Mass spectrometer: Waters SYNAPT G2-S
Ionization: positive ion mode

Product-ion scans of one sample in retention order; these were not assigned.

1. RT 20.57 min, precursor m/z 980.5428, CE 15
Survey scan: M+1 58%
89.055=2% 91.049=2% 105.065=22% 121.059=3% 133.079=6% 147.072=4% 181.093=2% 223.094=1% 225.117=18% 226.117=1% 226.123=1% 249.116=2% 251.130=2% 267.131=1% 268.130=2% 295.152=1% 329.174=1% 353.203=2% 373.199=8% 374.197=2% 463.860=2% 609.502=1% 699.380=1% 745.128=3% 802.535=1% 815.811=1% 832.437=1% 879.507=2% 920.435=2% 937.528=1% 963.519=12% 964.519=10% 964.540=2% 965.521=4% 965.545=1% 980.541=100%

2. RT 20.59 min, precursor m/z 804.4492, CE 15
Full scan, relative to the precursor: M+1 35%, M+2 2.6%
89.057=22% 105.063=11% 144.117=15% 178.783=12% 225.119=21% 227.189=21% 252.258=11% 368.673=11% 373.196=15% 391.142=13% 400.832=13% 412.272=13% 414.395=16% 431.014=27% 443.037=11% 451.055=20% 464.846=11% 486.313=12% 487.748=13% 491.122=18% 516.022=25% 544.999=15% 553.836=12% 570.744=11% 574.331=23% 594.749=14% 610.413=12% 697.240=14% 740.155=15% 752.693=12% 782.478=11% 786.996=13% 787.425=18% 789.929=12% 799.727=14% 804.446=100%

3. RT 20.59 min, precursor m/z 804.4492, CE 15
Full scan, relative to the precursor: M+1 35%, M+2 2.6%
87.039=24% 89.056=28% 103.052=37% 105.066=100% 121.059=77% 131.078=39% 148.078=32% 150.999=68% 210.810=29% 225.117=56% 237.114=30% 251.129=65% 269.144=38% 336.038=31% 365.840=31% 374.194=27% 412.179=28% 446.719=33% 455.702=35% 456.776=24% 481.978=39% 486.282=28% 548.932=56% 556.674=61% 563.015=80% 563.528=38% 564.279=34% 648.578=50% 697.518=27% 727.520=24% 732.362=27% 776.290=39% 787.018=31% 787.418=31% 787.441=35% 804.443=97%

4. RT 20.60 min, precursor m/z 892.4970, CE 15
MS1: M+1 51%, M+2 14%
87.041=2% 89.055=10% 105.065=23% 121.059=4% 133.080=10% 147.073=4% 161.089=2% 175.087=2% 177.102=3% 179.803=2% 187.848=2% 225.117=19% 226.120=2% 251.131=2% 313.791=2% 327.157=5% 339.005=6% 368.652=2% 373.198=11% 391.786=3% 392.010=2% 486.735=3% 648.627=2% 696.078=2% 771.419=3% 779.263=2% 814.344=3% 842.341=2% 849.486=2% 875.465=10% 875.488=2% 876.468=3% 876.486=2% 877.476=3% 881.392=2% 892.496=100%

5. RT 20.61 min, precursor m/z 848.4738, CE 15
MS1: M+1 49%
89.055=8% 105.066=23% 121.057=2% 130.065=2% 133.080=10% 145.057=2% 147.074=2% 161.110=2% 177.105=4% 223.142=3% 225.115=12% 226.123=3% 227.125=2% 252.130=2% 269.140=3% 329.177=3% 332.681=2% 373.195=5% 373.205=8% 374.196=2% 441.685=2% 472.251=3% 593.319=4% 597.023=2% 666.189=2% 727.385=9% 728.381=2% 728.392=5% 777.811=2% 795.593=3% 819.398=2% 831.437=7% 831.459=4% 832.458=9% 836.472=3% 848.471=100%

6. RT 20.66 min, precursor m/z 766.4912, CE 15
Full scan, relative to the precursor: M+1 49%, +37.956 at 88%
102.993=31% 142.988=32% 152.807=20% 247.192=54% 285.004=18% 291.331=62% 293.349=18% 397.879=18% 404.390=18% 435.205=27% 445.505=28% 447.230=26% 452.072=21% 509.005=19% 533.761=19% 540.264=23% 541.433=46% 545.540=18% 560.118=18% 579.952=23% 586.636=33% 611.330=19% 611.708=27% 665.867=19% 681.941=33% 683.608=32% 698.806=20% 705.564=19% 727.117=19% 729.292=27% 731.428=22% 749.357=23% 749.465=45% 750.469=32% 760.340=21% 766.491=100%

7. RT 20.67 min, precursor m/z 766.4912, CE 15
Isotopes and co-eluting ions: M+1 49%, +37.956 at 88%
60.082=7% 89.055=8% 135.111=7% 147.073=8% 164.108=15% 191.102=18% 191.169=9% 194.082=13% 215.761=8% 235.936=8% 247.191=25% 274.261=13% 302.782=8% 318.235=14% 326.088=20% 355.814=14% 362.011=17% 430.000=9% 443.507=12% 509.183=10% 527.525=15% 542.801=9% 565.209=11% 584.735=8% 593.152=11% 598.231=9% 610.776=13% 645.117=16% 698.136=9% 702.231=8% 745.617=17% 749.466=20% 750.457=18% 750.482=12% 751.473=10% 766.490=100%

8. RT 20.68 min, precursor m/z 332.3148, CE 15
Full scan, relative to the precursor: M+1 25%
65.906=4% 81.040=4% 84.887=8% 91.051=48% 99.132=10% 102.998=7% 119.078=5% 132.037=4% 137.831=4% 162.066=8% 162.200=10% 183.929=5% 187.153=8% 191.807=4% 217.849=4% 240.256=41% 241.256=20% 241.269=11% 242.266=15% 250.793=7% 256.001=12% 260.004=4% 264.274=5% 272.024=8% 274.095=5% 275.769=6% 277.878=11% 296.039=5% 299.210=6% 305.318=6% 305.733=5% 310.332=4% 311.886=5% 324.775=4% 330.195=5% 332.315=100%

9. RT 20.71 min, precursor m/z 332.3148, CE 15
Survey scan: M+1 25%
55.924=2% 58.062=7% 91.049=25% 92.056=3% 119.078=4% 212.228=3% 240.255=30% 240.262=24% 241.260=7% 318.739=2% 332.316=100%

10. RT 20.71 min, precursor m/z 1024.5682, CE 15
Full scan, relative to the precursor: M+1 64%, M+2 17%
89.055=3% 105.066=5% 121.060=5% 129.064=2% 133.080=11% 147.074=14% 163.107=3% 225.117=25% 226.123=2% 236.133=2% 237.116=2% 239.130=3% 250.117=2% 253.107=2% 265.156=4% 313.164=3% 358.187=3% 373.197=8% 403.229=2% 505.272=3% 507.290=3% 594.319=3% 668.200=3% 695.183=3% 724.011=2% 763.625=4% 829.514=4% 874.573=3% 904.533=3% 917.699=3% 920.513=5% 963.536=2% 972.493=3% 994.547=7% 1007.530=8% 1024.566=100%

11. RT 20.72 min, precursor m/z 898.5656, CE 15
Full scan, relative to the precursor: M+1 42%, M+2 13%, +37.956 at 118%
87.041=6% 89.054=7% 89.057=5% 119.081=4% 147.073=4% 247.193=7% 263.192=4% 291.219=9% 338.704=4% 355.023=3% 358.328=5% 373.074=3% 390.161=4% 392.375=4% 400.683=3% 401.919=4% 428.863=3% 450.045=4% 467.324=3% 479.815=3% 492.097=4% 497.533=5% 604.863=3% 622.903=4% 669.385=3% 712.542=3% 783.498=4% 795.230=3% 799.109=4% 815.970=5% 822.101=3% 832.924=3% 881.538=7% 882.539=6% 893.495=4% 898.563=100%

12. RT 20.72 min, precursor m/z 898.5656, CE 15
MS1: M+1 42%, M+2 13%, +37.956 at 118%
87.041=8% 89.055=9% 90.058=2% 121.058=7% 133.096=2% 147.073=4% 149.092=3% 181.960=4% 222.805=3% 247.194=8% 291.216=10% 291.223=4% 292.218=3% 317.227=3% 335.230=3% 343.199=3% 356.076=7% 421.694=2% 425.481=3% 435.757=4% 493.859=2% 525.577=3% 531.344=5% 545.897=2% 553.862=3% 621.758=2% 793.114=3% 809.348=2% 815.826=3% 834.267=2% 871.263=4% 873.391=2% 877.343=3% 881.534=18% 883.528=2% 898.564=100%
